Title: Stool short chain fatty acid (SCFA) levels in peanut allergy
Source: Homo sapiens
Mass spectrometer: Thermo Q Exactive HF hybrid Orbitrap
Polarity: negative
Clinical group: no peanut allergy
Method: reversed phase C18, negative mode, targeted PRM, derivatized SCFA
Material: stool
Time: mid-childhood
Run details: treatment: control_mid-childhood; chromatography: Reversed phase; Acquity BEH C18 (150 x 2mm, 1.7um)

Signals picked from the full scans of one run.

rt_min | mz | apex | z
10.68 | 469.013 | 9.1e3 | -
10.68 | 317.830 | 9.0e3 | -
10.68 | 365.044 | 8.6e3 | -
10.68 | 237.925 | 8.6e3 | -
10.68 | 377.045 | 8.1e3 | -
10.68 | 153.868 | 9.7e3 | -
10.68 | 245.005 | 8.7e3 | -
10.68 | 152.996 | 7.3e3 | -
10.69 | 403.234 | 1.1e4 | -
10.69 | 281.004 | 1.1e4 | -
10.69 | 356.979 | 1.0e4 | -
10.69 | 174.997 | 9.8e3 | -
10.69 | 208.106 | 1.2e4 | -
10.69 | 174.914 | 7.6e3 | -
10.70 | 229.144 | 1.7e4 | -
10.70 | 255.151 | 1.4e4 | -
10.70 | 399.046 | 8.3e3 | -
10.70 | 229.901 | 7.1e3 | -
10.70 | 248.582 | 9.8e3 | -
10.70 | 279.026 | 8.9e3 | -
10.70 | 235.020 | 8.6e3 | -
10.70 | 219.845 | 8.6e3 | -
10.71 | 485.005 | 8.6e3 | -
10.71 | 224.999 | 1.1e4 | -
10.71 | 281.006 | 1.1e4 | -
10.71 | 262.851 | 9.9e3 | -
10.71 | 230.989 | 8.1e3 | -
10.72 | 214.993 | 2.6e4 | -
10.72 | 241.892 | 9.3e3 | -
10.72 | 372.974 | 8.7e3 | -
10.72 | 499.004 | 8.5e3 | -
10.72 | 330.899 | 8.3e3 | -
10.72 | 223.902 | 8.9e3 | -
10.72 | 291.027 | 8.1e3 | -
10.72 | 327.028 | 7.8e3 | -
10.73 | 342.984 | 1.5e4 | -
10.73 | 162.893 | 8.9e3 | -
10.73 | 269.002 | 7.7e3 | -
10.73 | 235.861 | 1.8e4 | -
10.73 | 241.072 | 1.3e4 | -
10.73 | 425.006 | 8.5e3 | -
10.73 | 366.983 | 8.2e3 | -
10.74 | 443.052 | 9.4e3 | -
10.74 | 162.998 | 9.0e3 | -
10.74 | 315.181 | 1.5e4 | -
10.74 | 216.993 | 8.8e3 | -
10.74 | 234.983 | 8.4e3 | -
10.74 | 248.582 | 7.9e3 | -
10.74 | 174.914 | 7.4e3 | -
10.75 | 334.995 | 1.4e4 | -
10.75 | 324.989 | 1.2e4 | -
10.75 | 153.868 | 9.9e3 | -
10.75 | 260.004 | 1.1e4 | -
10.76 | 407.035 | 7.7e3 | -
10.76 | 264.934 | 8.5e3 | -
10.76 | 258.916 | 7.1e3 | -
10.77 | 372.994 | 1.7e4 | -
10.77 | 248.996 | 8.5e3 | -
10.77 | 239.014 | 8.0e3 | -
10.77 | 372.974 | 7.8e3 | -
10.77 | 152.996 | 7.3e3 | -
10.77 | 227.011 | 1.1e4 | -
10.77 | 279.026 | 7.8e3 | -
10.78 | 174.998 | 1.2e4 | -
10.78 | 304.914 | 9.7e3 | -
10.78 | 287.122 | 9.7e3 | -
10.78 | 199.899 | 9.7e3 | -
10.78 | 236.979 | 9.2e3 | -
10.78 | 315.064 | 9.2e3 | -
10.78 | 245.160 | 8.5e3 | -
10.78 | 282.950 | 8.0e3 | -
10.78 | 235.861 | 1.8e4 | -
10.78 | 365.060 | 8.4e3 | -
10.78 | 174.914 | 8.2e3 | -
10.78 | 212.995 | 9.3e3 | -
10.79 | 365.044 | 9.2e3 | -
10.79 | 432.993 | 8.2e3 | -
10.79 | 237.015 | 9.9e3 | -
10.80 | 250.887 | 1.1e4 | -
10.80 | 463.039 | 8.4e3 | -
10.80 | 251.015 | 8.2e3 | -
10.80 | 434.991 | 1.0e4 | -
10.80 | 311.834 | 9.1e3 | -
10.80 | 245.001 | 8.7e3 | -
10.81 | 483.333 | 1.6e4 | -
10.81 | 153.868 | 9.1e3 | -
10.81 | 359.034 | 9.0e3 | -
10.81 | 329.043 | 1.0e4 | -
10.81 | 439.021 | 7.7e3 | -
10.82 | 256.890 | 1.1e4 | -
10.82 | 329.023 | 1.1e4 | -
10.82 | 258.916 | 1.1e4 | -
10.82 | 327.008 | 1.1e4 | -
10.82 | 207.005 | 9.7e3 | -
10.82 | 457.032 | 8.7e3 | -
10.82 | 379.004 | 8.5e3 | -
10.83 | 254.892 | 1.6e4 | -
10.83 | 493.013 | 1.2e4 | -
10.83 | 495.009 | 9.5e3 | -
10.83 | 344.007 | 7.9e3 | -
10.83 | 407.035 | 7.4e3 | -
10.83 | 403.234 | 1.2e4 | -
10.83 | 292.011 | 1.0e4 | -
10.83 | 237.015 | 8.7e3 | -
10.84 | 459.028 | 1.0e4 | -
10.84 | 366.984 | 8.3e3 | -
10.84 | 187.133 | 1.1e4 | -
10.84 | 308.916 | 9.6e3 | -
10.84 | 262.851 | 9.3e3 | -
10.84 | 305.118 | 9.3e3 | -
10.84 | 437.007 | 8.7e3 | -
10.84 | 485.004 | 8.1e3 | -
10.84 | 339.028 | 8.1e3 | -
10.84 | 236.995 | 6.7e3 | -
10.85 | 351.124 | 1.2e4 | -
10.85 | 290.987 | 1.0e4 | -
10.85 | 425.006 | 9.6e3 | -
10.85 | 298.001 | 9.0e3 | -
10.85 | 356.229 | 8.7e3 | -
10.85 | 239.123 | 9.3e3 | -
10.85 | 216.993 | 8.8e3 | -
10.85 | 235.020 | 7.5e3 | -
10.85 | 278.134 | 1.8e4 | -
10.85 | 329.233 | 1.1e4 | -
10.85 | 174.998 | 1.1e4 | -
10.85 | 193.932 | 1.0e4 | -
10.85 | 490.996 | 9.5e3 | -
10.85 | 189.921 | 8.6e3 | -
10.86 | 235.861 | 1.8e4 | -
10.86 | 212.997 | 1.1e4 | -
10.86 | 241.072 | 1.0e4 | -
10.86 | 258.981 | 9.5e3 | -
10.86 | 333.038 | 9.4e3 | -
10.86 | 368.979 | 9.3e3 | -
10.86 | 304.915 | 6.9e3 | -
10.86 | 324.139 | 2.0e4 | -
10.86 | 399.046 | 7.5e3 | -
10.87 | 153.868 | 9.4e3 | -
10.87 | 343.867 | 9.2e3 | -
10.87 | 186.998 | 7.4e3 | -
10.87 | 297.037 | 8.9e3 | -
10.87 | 245.001 | 8.8e3 | -
10.87 | 424.011 | 8.6e3 | -
10.88 | 299.017 | 7.4e3 | -
10.88 | 197.003 | 8.7e3 | -
10.88 | 447.047 | 8.2e3 | -
10.88 | 199.899 | 8.1e3 | -
10.88 | 207.005 | 9.2e3 | -
10.88 | 232.935 | 9.2e3 | -
10.88 | 319.022 | 8.8e3 | -
10.88 | 365.044 | 7.8e3 | -
10.88 | 155.873 | 7.7e3 | -
10.89 | 258.916 | 9.7e3 | -
10.89 | 368.890 | 9.3e3 | -
10.89 | 224.995 | 9.0e3 | -
10.89 | 327.974 | 8.7e3 | -
10.89 | 413.042 | 9.6e3 | -
10.89 | 223.902 | 9.1e3 | -
10.89 | 437.007 | 8.9e3 | -
10.90 | 235.861 | 1.7e4 | -
10.90 | 174.998 | 9.6e3 | -
10.90 | 312.836 | 8.7e3 | -
10.90 | 242.874 | 8.3e3 | -
10.90 | 359.034 | 8.9e3 | -
10.90 | 265.142 | 7.8e3 | -
10.91 | 234.761 | 1.0e4 | -
10.92 | 279.955 | 1.0e4 | -
10.92 | 407.035 | 7.3e3 | -
10.92 | 187.941 | 6.9e3 | -
10.92 | 346.995 | 9.5e3 | -
10.92 | 237.015 | 8.0e3 | -
10.92 | 314.988 | 2.4e4 | -
10.92 | 310.977 | 1.0e4 | -
10.92 | 293.003 | 9.7e3 | -
10.93 | 189.920 | 8.4e3 | -
10.93 | 361.063 | 2.0e4 | -
10.94 | 297.047 | 1.2e4 | -
10.94 | 356.979 | 1.1e4 | -
10.94 | 327.008 | 1.0e4 | -
10.94 | 209.935 | 8.4e3 | -
10.94 | 290.987 | 7.4e3 | -
10.94 | 235.861 | 1.7e4 | -
10.94 | 315.058 | 1.0e4 | -
10.94 | 281.022 | 7.6e3 | -
10.95 | 442.001 | 9.9e3 | -
10.95 | 162.998 | 7.0e3 | -
10.95 | 262.995 | 1.0e4 | -
10.95 | 499.004 | 7.9e3 | -
10.95 | 207.005 | 7.5e3 | -
10.95 | 432.992 | 8.9e3 | -
10.95 | 279.955 | 8.8e3 | -
10.95 | 397.067 | 8.2e3 | -
10.96 | 341.023 | 8.9e3 | -
10.96 | 379.004 | 7.9e3 | -
10.96 | 457.012 | 7.7e3 | -
10.98 | 365.061 | 9.2e3 | -
